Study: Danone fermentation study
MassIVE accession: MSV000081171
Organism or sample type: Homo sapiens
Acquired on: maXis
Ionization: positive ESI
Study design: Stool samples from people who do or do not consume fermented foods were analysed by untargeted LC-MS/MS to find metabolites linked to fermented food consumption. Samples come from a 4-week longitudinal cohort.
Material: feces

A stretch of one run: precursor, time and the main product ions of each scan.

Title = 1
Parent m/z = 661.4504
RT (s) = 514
Product m/z|Relative intensity
661.4495|999
659.4752|170
658.9839|94
658.9520|49
640.4303|59
403.2412|84
325.1957|48
222.8851|46
206.1428|69
172.0736|46
159.1345|58
157.1253|71
117.0890|70
87.0457|64

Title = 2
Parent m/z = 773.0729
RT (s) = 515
Product m/z|Relative intensity
621.4138|424
563.3801|372
505.3302|384
447.2887|453
389.2534|441
273.1875|741
244.1645|857
233.1727|416
215.1459|680
186.1241|489
175.1320|755
117.0904|999
99.0810|401
81.0308|359

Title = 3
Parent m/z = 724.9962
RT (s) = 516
Product m/z|Relative intensity
724.9926|853
722.5167|498
721.5248|193
704.9739|263
337.1056|228
291.2133|180
233.1738|388
203.1251|204
175.1343|754
157.1231|230
117.0918|809
108.0882|250
99.0799|280
87.0435|999

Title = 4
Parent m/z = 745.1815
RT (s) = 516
Product m/z|Relative intensity
745.1772|999
743.5229|151
743.1849|178
742.9985|87
742.4931|180
741.8785|72
737.5015|93
679.4538|97
505.3355|97
467.3071|93
447.2848|150
409.2739|86
117.0904|114
99.0794|74

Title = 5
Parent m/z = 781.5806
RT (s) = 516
Product m/z|Relative intensity
781.5846|563
779.4580|686
737.5051|738
679.4572|497
621.4158|790
563.3792|813
505.3334|999
447.2960|844
389.2486|597
273.1873|577
244.1661|881
175.1345|590
117.0894|713
101.0961|492

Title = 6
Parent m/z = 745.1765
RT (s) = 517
Product m/z|Relative intensity
745.1790|999
743.5315|274
743.1982|202
742.5055|162
737.5060|105
679.4620|87
621.4136|114
563.3680|95
525.3547|90
496.3289|88
467.3068|89
325.2235|123
307.2788|95
117.0897|140

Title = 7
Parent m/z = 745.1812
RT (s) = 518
Product m/z|Relative intensity
745.1793|999
743.5264|296
743.1968|300
742.9955|100
737.5193|74
679.4631|87
467.8120|73
438.3028|68
306.2050|82
233.1776|75
175.1307|83
157.1204|69
117.0900|149
87.0441|97

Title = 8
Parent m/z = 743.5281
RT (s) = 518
Product m/z|Relative intensity
743.5318|739
738.5027|411
737.5076|396
680.4527|452
563.3794|513
505.3384|584
467.3085|844
447.2995|659
363.9164|645
306.2825|999
215.1436|588
186.1253|520
99.0809|422
87.0437|550

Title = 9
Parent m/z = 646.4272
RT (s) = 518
Product m/z|Relative intensity
646.4248|999
644.4992|61
644.4509|170
643.9464|201
643.4626|61
642.5005|63
353.2386|83
337.1053|795
337.0661|71
215.1644|99
206.1380|99
157.1201|161
89.0584|67
81.0317|59

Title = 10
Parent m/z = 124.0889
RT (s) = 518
Product m/z|Relative intensity
124.0865|999
111.0123|26
101.9370|30

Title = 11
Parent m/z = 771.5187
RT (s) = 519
Product m/z|Relative intensity
771.5161|999
679.4589|275
621.4186|270
563.3757|247
505.3378|283
447.2943|324
389.2514|234
244.1684|197
215.1440|252
186.1246|295
175.1316|488
117.0901|447
115.0750|247
99.0799|197

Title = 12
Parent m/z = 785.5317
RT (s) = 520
Product m/z|Relative intensity
785.5339|999
783.5600|127
783.0530|215
775.5563|93
679.4600|125
621.4132|93
563.3767|181
505.3357|101
447.2919|96
389.2534|90
365.1353|94
273.1861|86
244.1665|111
117.0920|141

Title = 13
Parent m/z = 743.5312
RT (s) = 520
Product m/z|Relative intensity
743.5278|999
737.5020|427
679.4595|373
583.4030|356
563.3756|359
525.3502|450
447.2936|347
438.2847|436
306.2765|566
215.1483|326
117.0911|504
115.0737|326
99.0796|305
87.0433|649

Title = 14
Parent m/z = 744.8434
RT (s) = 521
Product m/z|Relative intensity
744.8467|999
743.1912|139
737.5024|140
679.4699|98
563.3806|101
554.3685|81
525.8530|87
496.3226|79
447.2923|77
409.2679|84
186.1249|92
117.0925|141
99.0810|82
87.0434|110

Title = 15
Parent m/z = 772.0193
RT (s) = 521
Product m/z|Relative intensity
772.0210|999
770.5079|187
769.5439|257
769.0360|174
748.5116|93
621.4166|69
447.2946|68
389.2506|79
244.1685|97
206.1397|74
186.1256|96
117.0931|145
115.0756|91
87.0422|84

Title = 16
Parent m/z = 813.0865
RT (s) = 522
Product m/z|Relative intensity
813.0847|999
810.6075|205
809.4668|174
737.4998|173
679.4646|165
563.3752|203
505.3304|249
302.2057|243
273.1879|218
215.1445|199
175.1337|217
117.0895|370
101.0955|186
99.0782|165

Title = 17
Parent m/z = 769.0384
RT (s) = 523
Product m/z|Relative intensity
769.0346|999
767.5275|214
766.5512|184
749.0080|197
748.5176|313
387.2323|265
337.1037|224
287.1901|459
261.1679|211
233.1710|350
184.0728|333
133.0898|187
117.0888|673
87.0455|343

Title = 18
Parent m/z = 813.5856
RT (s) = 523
Product m/z|Relative intensity
813.5890|999
811.6016|258
810.4793|188
795.5457|204
737.4994|226
679.4619|273
621.4189|273
564.3867|267
563.3786|207
505.3348|201
389.2534|196
233.1744|230
175.1358|267
117.0914|644

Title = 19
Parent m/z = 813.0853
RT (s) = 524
Product m/z|Relative intensity
813.0845|999
811.1104|200
804.5775|181
737.4998|299
679.4547|285
621.4162|192
563.3759|220
505.3358|316
447.2939|469
389.2549|224
233.1721|223
186.1230|235
175.1344|239
117.0905|541

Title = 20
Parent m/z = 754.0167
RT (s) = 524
Product m/z|Relative intensity
754.0137|999
752.0372|159
751.5478|363
734.4922|172
733.9940|125
733.4940|78
365.1377|138
338.1085|78
337.1069|221
229.1439|90
203.1270|161
175.1341|81
157.1234|79
87.0442|718

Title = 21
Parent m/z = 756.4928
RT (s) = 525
Product m/z|Relative intensity
756.4949|999
754.5151|306
754.0142|300
753.5911|28
734.4977|33
733.9950|42
733.4911|54
365.1341|41
337.1078|122
255.1593|29
203.1257|46
99.0795|35
88.0474|35
87.0443|219

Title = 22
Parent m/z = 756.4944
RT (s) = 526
Product m/z|Relative intensity
756.4948|999
754.5167|284
754.1717|28
754.0189|242
734.4905|31
733.9935|43
733.4857|41
337.1030|71
287.1798|44
258.1624|42
200.1211|41
117.0944|27
87.0441|267
81.0301|37

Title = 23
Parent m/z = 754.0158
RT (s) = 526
Product m/z|Relative intensity
754.0187|999
752.0549|158
751.5540|387
734.4897|149
733.9854|130
733.4908|382
337.1078|163
258.1584|118
229.1428|117
203.1292|145
200.1223|156
117.0894|150
87.0434|764
81.0287|105

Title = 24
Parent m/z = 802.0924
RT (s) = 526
Product m/z|Relative intensity
621.4159|379
563.3777|500
505.3364|534
447.2926|487
389.2509|399
302.2087|401
273.1885|732
244.1656|683
233.1759|440
215.1457|730
186.1243|548
175.1325|757
117.0907|999
115.0751|477

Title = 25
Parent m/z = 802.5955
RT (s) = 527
Product m/z|Relative intensity
621.4186|369
563.3751|351
505.3335|420
447.2953|345
389.2519|374
302.2077|317
273.1848|367
244.1642|493
233.1751|390
215.1442|511
186.1242|434
175.1323|551
157.1221|284
117.0907|999

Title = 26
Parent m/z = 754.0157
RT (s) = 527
Product m/z|Relative intensity
754.0166|999
752.5093|113
752.0418|221
751.5457|361
750.8538|118
750.4980|103
733.4929|212
505.3294|107
337.1023|328
258.1600|115
203.1274|167
175.1318|88
117.0894|115
87.0441|702

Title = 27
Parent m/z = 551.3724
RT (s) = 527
Product m/z|Relative intensity
551.3700|999
546.2526|41
505.3342|39
320.1990|36
313.1948|36
298.3487|118
296.2545|39
282.2802|40
248.0511|40
244.1580|36
186.1232|85
157.1049|46
117.0901|174
81.0316|54

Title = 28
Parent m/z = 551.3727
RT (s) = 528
Product m/z|Relative intensity
551.3721|999
549.3388|56
487.3166|47
445.2866|45
389.2503|121
296.2590|53
282.2785|70
273.7020|43
273.1631|47
248.1500|45
178.0849|42
157.1040|68
127.0239|44
99.0807|49

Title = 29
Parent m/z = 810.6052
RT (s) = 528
Product m/z|Relative intensity
795.5451|407
737.4999|553
679.4594|763
621.4195|925
563.3781|999
505.3382|661
447.2933|722
389.2555|599
273.1858|404
244.1673|482
233.1763|454
186.1254|452
175.1329|687
117.0915|761

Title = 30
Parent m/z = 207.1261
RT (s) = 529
Product m/z|Relative intensity
207.1233|999
201.9421|55
190.0954|24
166.0986|194
166.0535|26
165.1136|767
164.1091|26
149.0939|62
148.0858|331
124.0839|78
84.0437|68
83.0589|54

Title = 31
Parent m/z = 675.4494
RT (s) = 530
Product m/z|Relative intensity
675.4564|510
673.4611|156
672.9651|114
672.5096|35
391.0958|33
366.1408|120
365.1349|999
365.0660|39
338.1013|59
337.1057|577
292.2315|32
206.1401|70
157.1195|40
153.0992|30

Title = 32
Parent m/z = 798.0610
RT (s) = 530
Product m/z|Relative intensity
798.0604|781
796.5519|220
795.5428|532
778.0403|292
777.5356|265
365.1333|228
349.2566|220
233.1683|331
175.1342|999
166.1273|233
117.0924|500
115.0763|393
101.0947|339
87.0440|463

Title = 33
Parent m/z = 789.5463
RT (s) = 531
Product m/z|Relative intensity
787.6088|108
787.5309|227
787.0387|344
786.6041|145
786.5275|783
786.0211|999
785.6075|102
785.5187|591
287.1868|90
175.1313|136
117.0891|150
115.0749|100
99.0825|91
87.0432|197

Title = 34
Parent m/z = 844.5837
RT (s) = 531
Product m/z|Relative intensity
844.5872|999
842.5944|148
842.1078|122
841.5791|156
841.2615|72
840.9201|45
840.5773|46
815.5623|56
808.0081|57
737.5193|41
365.1302|143
291.2118|40
175.1310|44
117.0931|50

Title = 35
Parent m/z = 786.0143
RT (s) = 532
Product m/z|Relative intensity
786.0175|999
784.0363|242
783.5459|431
783.0355|410
762.5161|75
445.2302|70
417.2505|63
233.1707|53
229.1443|90
203.1299|96
200.1204|59
117.0881|53
87.0441|336
81.0326|53

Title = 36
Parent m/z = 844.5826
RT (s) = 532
Product m/z|Relative intensity
844.5820|999
842.6181|212
842.1038|243
841.5735|139
841.2170|49
840.9037|68
807.9908|39
621.4117|48
447.2899|50
389.2560|66
365.1387|108
337.1078|97
233.1795|39
175.1335|105

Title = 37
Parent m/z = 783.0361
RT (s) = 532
Product m/z|Relative intensity
783.0378|999
781.0438|156
780.6498|124
780.5573|383
779.5261|398
763.0062|144
762.5123|219
733.4882|119
365.1318|141
341.1924|142
233.1726|121
229.1483|108
117.0922|184
87.0437|590

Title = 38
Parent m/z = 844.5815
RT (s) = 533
Product m/z|Relative intensity
844.5825|999
842.6021|180
842.1052|178
841.5828|40
841.2313|23
840.8993|36
737.5045|37
679.4564|22
365.1349|37
337.1052|26
302.2097|28
233.1778|22
175.1315|27
117.0900|51

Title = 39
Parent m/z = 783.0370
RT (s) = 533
Product m/z|Relative intensity
783.0383|999
781.0470|172
780.5593|202
779.5262|72
763.5072|74
763.0129|146
762.5108|193
733.5003|93
233.1736|107
229.1442|106
203.1260|130
175.1339|173
117.0892|125
87.0434|435

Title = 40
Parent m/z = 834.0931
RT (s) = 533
Product m/z|Relative intensity
679.4584|266
505.3327|215
447.2959|180
302.2101|358
291.2140|392
273.1887|474
244.1638|297
233.1751|259
215.1458|382
186.1232|217
175.1333|576
117.0906|999
101.0949|189
99.0817|274

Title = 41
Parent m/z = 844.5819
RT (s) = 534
Product m/z|Relative intensity
844.5828|999
842.6070|231
842.1036|205
841.9095|17
841.2305|17
841.0830|16
737.5020|20
563.3766|18
505.3399|21
447.2946|28
244.1663|26
233.1751|21
175.1319|40
117.0900|47

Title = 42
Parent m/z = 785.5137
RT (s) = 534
Product m/z|Relative intensity
785.5152|999
783.5355|221
783.0323|267
781.5468|23
764.0133|26
763.0116|48
762.5173|57
739.5035|18
345.2221|18
261.1704|26
203.1273|37
200.1260|27
117.0907|31
87.0434|191

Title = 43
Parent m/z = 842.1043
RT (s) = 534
Product m/z|Relative intensity
842.1073|999
737.5006|179
621.4144|232
505.3351|238
447.2953|275
389.2495|235
365.1377|352
331.2129|171
302.2086|171
215.1421|151
175.1330|211
117.0898|376
101.0958|120
99.0832|145

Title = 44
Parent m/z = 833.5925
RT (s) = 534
Product m/z|Relative intensity
737.5059|362
679.4617|443
621.4182|472
563.3788|718
505.3358|441
302.2091|522
273.1851|884
244.1658|687
233.1747|691
215.1452|620
175.1324|754
117.0908|999
115.0770|395
101.0956|533

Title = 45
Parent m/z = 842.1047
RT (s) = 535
Product m/z|Relative intensity
842.1033|999
839.6219|170
795.5477|101
679.4639|254
621.4238|228
563.3744|245
505.3310|187
447.2932|167
389.2506|154
302.2101|143
291.2174|107
233.1762|127
175.1340|190
117.0901|258

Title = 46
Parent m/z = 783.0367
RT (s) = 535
Product m/z|Relative intensity
783.0377|999
781.4861|80
781.0544|125
780.5670|145
780.5166|167
779.5203|124
763.5204|117
763.0188|259
762.5112|254
233.1714|100
203.1237|248
175.1331|107
117.0892|189
87.0446|547

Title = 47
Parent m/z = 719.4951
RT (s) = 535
Product m/z|Relative intensity
719.4967|999
717.5144|119
717.0143|98
337.1119|36
264.1823|69
233.1764|73
206.1440|59
186.1255|48
175.1343|93
166.1288|45
157.1212|43
117.0920|158
115.0741|41
101.0935|78

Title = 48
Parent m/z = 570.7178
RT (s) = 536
Product m/z|Relative intensity
570.7185|999
568.5667|49
568.4955|33
505.3319|37
413.4068|33
395.3672|33
371.2414|37
305.8690|41
283.2775|65
282.2793|39
215.1436|68
117.0889|87
87.0429|43
81.0319|56

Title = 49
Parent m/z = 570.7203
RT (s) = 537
Product m/z|Relative intensity
570.7194|999
568.5648|27
567.5711|27
487.2959|24
447.2869|50
389.2494|41
380.2573|29
311.3101|26
283.2883|45
261.1085|32
186.1268|40
175.1344|29
117.0901|40
115.0739|40

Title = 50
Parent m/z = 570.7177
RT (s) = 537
Product m/z|Relative intensity
570.7213|999
568.5735|38
567.5743|68
496.3315|31
447.2847|35
389.2447|33
311.3106|52
283.2859|29
282.2805|34
248.1642|33
215.1474|29
157.1036|47
117.0900|37
81.0314|86

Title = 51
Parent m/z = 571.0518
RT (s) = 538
Product m/z|Relative intensity
571.0537|999
568.5885|39
567.5735|55
563.3790|55
505.3379|40
447.2832|46
389.2551|45
302.2100|42
282.2784|48
273.1860|51
267.1711|44
247.8306|39
186.1222|49
117.0903|52

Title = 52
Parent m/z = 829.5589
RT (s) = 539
Product m/z|Relative intensity
829.5592|999
737.5048|497
563.3734|566
505.3324|523
447.2918|639
389.2505|538
273.1871|570
244.1671|542
233.1736|483
215.1449|586
186.1239|651
175.1315|746
117.0905|996
99.0801|481

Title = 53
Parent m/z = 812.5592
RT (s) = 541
Product m/z|Relative intensity
812.5557|769
810.6013|160
810.0677|92
809.5781|232
808.5479|107
792.0382|161
791.5310|334
337.1030|93
229.1443|96
203.1257|117
200.1176|110
176.1381|94
117.0897|185
87.0442|999

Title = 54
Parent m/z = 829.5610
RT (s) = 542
Product m/z|Relative intensity
829.5618|999
827.5841|211
827.0814|197
679.4612|212
505.3376|257
447.2929|243
389.2498|158
302.2076|154
273.1876|183
244.1642|165
215.1458|197
175.1326|202
117.0908|264
87.0436|263

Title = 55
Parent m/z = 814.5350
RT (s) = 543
Product m/z|Relative intensity
814.5380|999
812.5595|332
812.0624|358
811.6299|25
811.5670|29
792.5410|31
792.0316|46
791.5389|47
337.1017|36
258.1618|28
229.1412|45
200.1218|48
117.0909|27
87.0439|201

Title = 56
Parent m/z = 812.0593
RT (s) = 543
Product m/z|Relative intensity
812.0612|999
810.0777|327
809.5975|167
808.0457|111
792.5303|179
792.0310|305
791.5264|296
763.0178|119
157.1245|116
117.0927|213
102.1014|115
99.0793|150
87.0438|615
81.0310|138

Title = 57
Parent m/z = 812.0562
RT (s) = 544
Product m/z|Relative intensity
812.0554|999
810.0896|132
809.5876|291
809.5243|116
792.0290|248
791.5330|168
365.1393|123
341.1935|100
203.1256|93
200.1205|106
145.0878|150
117.0893|104
87.0438|714
81.0313|91

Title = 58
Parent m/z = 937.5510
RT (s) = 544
Product m/z|Relative intensity
937.5486|999
935.7576|40
935.5282|205
934.6278|43
881.5210|64
881.4683|95
863.4619|41
833.5876|45
807.4162|55
752.3519|53
705.3387|71
667.2881|39
587.5677|39
89.0577|51

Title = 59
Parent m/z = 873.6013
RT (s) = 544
Product m/z|Relative intensity
873.6035|999
871.5738|703
871.1299|123
595.2828|41
594.2790|159
593.2757|450
592.2650|87
535.2648|34
534.2612|97
533.2559|291
461.2277|34
460.2209|52
459.2183|45
117.0901|33

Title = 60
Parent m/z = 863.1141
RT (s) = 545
Product m/z|Relative intensity
737.5015|336
621.4148|497
563.3821|303
447.2939|290
273.1873|469
244.1662|505
233.1724|352
215.1519|805
186.1257|489
175.1326|774
117.0907|999
115.0753|383
101.0987|292
99.0804|310

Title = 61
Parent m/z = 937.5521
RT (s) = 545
Product m/z|Relative intensity
937.5494|999
935.5389|145
882.5048|79
881.4899|46
879.4578|43
825.4121|42
807.4176|53
779.4177|37
477.2238|35
414.0338|39
365.1390|42
339.1117|44
251.1239|48
175.1389|40

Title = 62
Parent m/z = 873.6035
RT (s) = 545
Product m/z|Relative intensity
873.6036|999
871.5762|583
871.1221|178
870.6156|22
594.2825|106
593.2774|233
592.2714|74
563.3763|27
534.2584|73
533.2546|170
460.2208|35
459.2188|26
175.1331|26
117.0910|31

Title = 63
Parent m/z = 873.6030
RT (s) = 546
Product m/z|Relative intensity
873.6044|999
871.5780|398
871.1277|176
870.5644|20
737.5024|23
679.4595|26
594.2781|76
593.2756|183
592.2660|63
534.2580|47
533.2570|132
505.3347|20
460.2248|19
117.0910|38

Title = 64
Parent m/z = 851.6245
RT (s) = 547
Product m/z|Relative intensity
808.0054|193
291.2188|326
262.1944|512
233.1739|620
175.1325|898
166.1256|162
159.1375|171
157.1209|175
117.0901|999
115.0747|246
108.0870|339
101.0954|159
99.0820|175
87.0432|173

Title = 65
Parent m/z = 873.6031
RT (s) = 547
Product m/z|Relative intensity
873.6033|999
871.5754|364
871.1254|164
870.6088|20
594.2817|60
593.2759|180
592.2677|63
563.3814|21
534.2575|51
533.2543|114
505.3380|21
460.2242|24
459.2209|22
117.0911|20

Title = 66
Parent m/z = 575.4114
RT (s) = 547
Product m/z|Relative intensity
573.3601|348
545.3671|230
337.1022|299
233.1759|330
215.1477|292
195.1504|383
186.1284|224
175.1337|330
166.1304|261
137.1060|357
117.0910|999
108.0862|433
99.0791|290
87.0454|263

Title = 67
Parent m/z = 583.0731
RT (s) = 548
Product m/z|Relative intensity
447.2916|698
389.2555|287
380.7477|308
302.2089|339
273.1930|381
247.8241|280
244.1640|356
215.1457|514
186.1219|999
175.1322|510
157.1218|337
117.0900|626
108.0880|362
81.0306|405

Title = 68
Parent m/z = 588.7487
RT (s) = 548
Product m/z|Relative intensity
563.3749|551
506.3341|546
505.3424|788
447.2922|842
380.2457|458
313.1996|468
310.3108|428
247.8268|512
244.1682|616
215.1413|739
186.1251|551
157.1054|581
117.0906|999
81.0317|586

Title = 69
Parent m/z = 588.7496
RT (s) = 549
Product m/z|Relative intensity
505.3337|879
447.2908|782
438.2829|373
389.2529|706
310.3171|373
305.8670|419
248.1674|376
247.8280|999
233.1747|463
186.1266|609
175.1353|629
157.1218|423
87.0433|449
81.0301|559

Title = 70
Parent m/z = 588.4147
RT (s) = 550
Product m/z|Relative intensity
505.3313|904
447.2969|969
389.2488|779
305.8680|779
286.8616|570
267.1816|965
247.8308|920
244.1688|510
233.1741|525
215.1416|540
186.1234|999
157.1058|595
117.0901|675
81.0304|940

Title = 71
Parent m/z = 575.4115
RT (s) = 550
Product m/z|Relative intensity
505.3312|394
447.2976|293
337.1095|389
233.1740|476
215.1487|375
195.8036|446
185.1151|252
175.1326|351
166.1293|396
117.0914|524
115.0737|350
108.0860|999
87.0452|360
81.0309|271

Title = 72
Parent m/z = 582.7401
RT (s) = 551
Product m/z|Relative intensity
505.3301|326
447.2923|409
409.2670|396
389.2526|665
302.2066|338
267.1788|369
248.1638|462
247.8291|897
244.1677|505
233.1725|390
215.1453|471
186.1243|999
117.0900|743
81.0309|514

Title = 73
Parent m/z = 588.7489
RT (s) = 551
Product m/z|Relative intensity
563.3802|999
505.3339|546
447.2902|496
438.2917|680
389.2520|692
371.2426|380
331.2132|430
305.8770|446
267.1789|692
247.8324|699
244.1632|538
186.1258|561
117.0905|937
81.0312|469

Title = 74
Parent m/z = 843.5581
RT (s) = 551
Product m/z|Relative intensity
843.5585|999
841.5798|374
841.2255|44
841.0785|375
840.9038|46
840.5825|41
840.2583|31
821.5652|31
821.0639|31
820.5464|76
229.1429|45
203.1282|49
200.1235|63
87.0442|189

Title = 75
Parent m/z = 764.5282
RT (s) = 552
Product m/z|Relative intensity
764.5284|999
762.8784|286
762.5378|132
761.2222|71
737.4941|57
563.3730|59
525.8566|52
505.3366|54
496.8365|68
438.2890|55
325.2160|60
215.1443|65
87.0435|70
81.0299|72

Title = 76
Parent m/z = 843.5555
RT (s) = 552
Product m/z|Relative intensity
843.5582|999
841.9167|39
841.5770|353
841.5109|36
841.2440|33
841.0826|387
840.8979|38
839.5844|40
821.0486|65
820.5544|74
203.1292|37
200.1203|42
145.0838|32
87.0438|190

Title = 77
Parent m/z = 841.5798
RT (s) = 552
Product m/z|Relative intensity
841.5800|999
839.5975|235
839.1020|206
838.5945|197
821.5517|157
821.0447|161
820.5569|478
475.2845|104
417.2520|118
365.1424|99
337.1026|98
203.1251|143
117.0882|126
87.0437|878

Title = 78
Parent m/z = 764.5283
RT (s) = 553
Product m/z|Relative intensity
764.5310|999
762.8790|155
762.5326|140
761.8602|80
757.5369|51
737.4996|119
680.4732|56
679.4551|76
563.3779|64
505.3343|80
438.2828|74
175.1364|84
117.0900|59
99.0795|52

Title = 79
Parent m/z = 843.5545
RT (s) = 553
Product m/z|Relative intensity
843.5578|999
841.5842|397
841.2433|33
841.0787|313
840.9000|30
840.5792|32
839.9282|28
821.5593|31
821.0645|56
820.5531|48
258.1603|32
203.1286|52
200.1229|43
87.0438|141

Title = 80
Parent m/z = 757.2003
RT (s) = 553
Product m/z|Relative intensity
621.4176|480
525.3520|643
496.3279|514
467.3098|556
447.2922|614
389.2464|503
380.2465|854
306.2095|506
186.1228|561
175.1332|770
157.1214|614
117.0900|999
99.0782|496
87.0445|522

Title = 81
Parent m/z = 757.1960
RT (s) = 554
Product m/z|Relative intensity
679.4573|462
621.4195|467
563.3751|523
554.3662|399
467.3097|506
447.2923|791
438.2906|527
273.1884|504
233.1732|467
175.1305|644
157.1221|492
117.0896|999
87.0449|635
81.0309|415

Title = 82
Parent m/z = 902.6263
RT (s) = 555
Product m/z|Relative intensity
902.6251|999
900.9459|31
900.6546|156
900.1530|150
899.6634|46
899.1322|49
853.6008|35
816.0883|27
679.4393|27
587.5527|52
563.3724|27
186.1271|26
175.1348|31
99.0788|39

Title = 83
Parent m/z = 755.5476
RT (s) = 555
Product m/z|Relative intensity
525.3544|540
505.3387|505
467.8155|516
447.2895|591
438.2863|935
389.2537|647
380.2413|567
325.2177|443
233.1739|846
186.1241|660
175.1332|999
157.1215|693
117.0905|655
87.0435|736

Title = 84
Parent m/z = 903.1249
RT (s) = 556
Product m/z|Relative intensity
903.1256|999
901.6229|118
901.1484|86
900.6464|180
900.2832|26
900.1510|229
899.6790|33
737.5010|34
679.4592|23
587.5425|30
563.3712|38
505.3320|23
389.2504|32
117.0919|59

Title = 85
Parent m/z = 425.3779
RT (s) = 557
Product m/z|Relative intensity
407.3657|834
257.2159|449
217.1891|513
215.1771|999
207.1810|742
205.1935|697
203.1807|486
180.9982|431
177.1619|761
149.1347|642
147.1167|440
134.9811|449
123.1181|669
109.1014|697

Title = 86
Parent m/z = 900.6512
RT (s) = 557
Product m/z|Relative intensity
900.6454|999
899.1320|174
897.6788|140
795.5471|262
737.5002|121
680.4642|131
679.4675|173
621.4242|120
563.3761|149
505.3369|132
447.2958|142
313.1970|128
175.1326|121
117.0891|202

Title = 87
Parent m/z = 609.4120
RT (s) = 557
Product m/z|Relative intensity
609.4166|999
606.4667|37
561.3545|35
389.2524|35
302.2031|48
267.1694|39
247.8294|62
244.1642|48
215.1644|43
175.1364|74
157.1012|48
117.0891|52
115.0759|41
99.0821|60

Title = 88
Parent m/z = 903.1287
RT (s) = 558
Product m/z|Relative intensity
903.1268|999
901.6216|137
901.1500|94
900.6493|159
900.1470|174
899.6400|33
899.1414|20
737.5012|21
679.4651|23
621.4185|32
563.3713|18
389.2542|19
175.1324|18
117.0909|31

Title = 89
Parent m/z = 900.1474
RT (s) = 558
Product m/z|Relative intensity
900.1487|999
897.6791|114
853.5766|97
795.5510|138
737.4966|299
679.4573|191
621.4175|143
563.3743|134
505.3365|168
447.2969|194
389.2510|110
175.1325|190
157.1203|102
117.0904|252

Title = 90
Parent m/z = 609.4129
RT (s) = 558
Product m/z|Relative intensity
609.4123|999
607.4017|27
563.3777|32
467.2984|33
466.3005|28
447.2892|53
438.2889|28
389.2537|37
273.1889|33
244.1619|40
186.1221|27
117.0916|54
101.0968|41
81.0291|32

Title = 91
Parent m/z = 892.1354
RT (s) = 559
Product m/z|Relative intensity
679.4612|330
621.4210|302
447.2998|369
331.2300|419
302.2083|535
273.1858|535
244.1664|659
233.1746|448
215.1443|422
186.1238|358
175.1326|999
117.0902|779
101.0959|358
99.0800|373
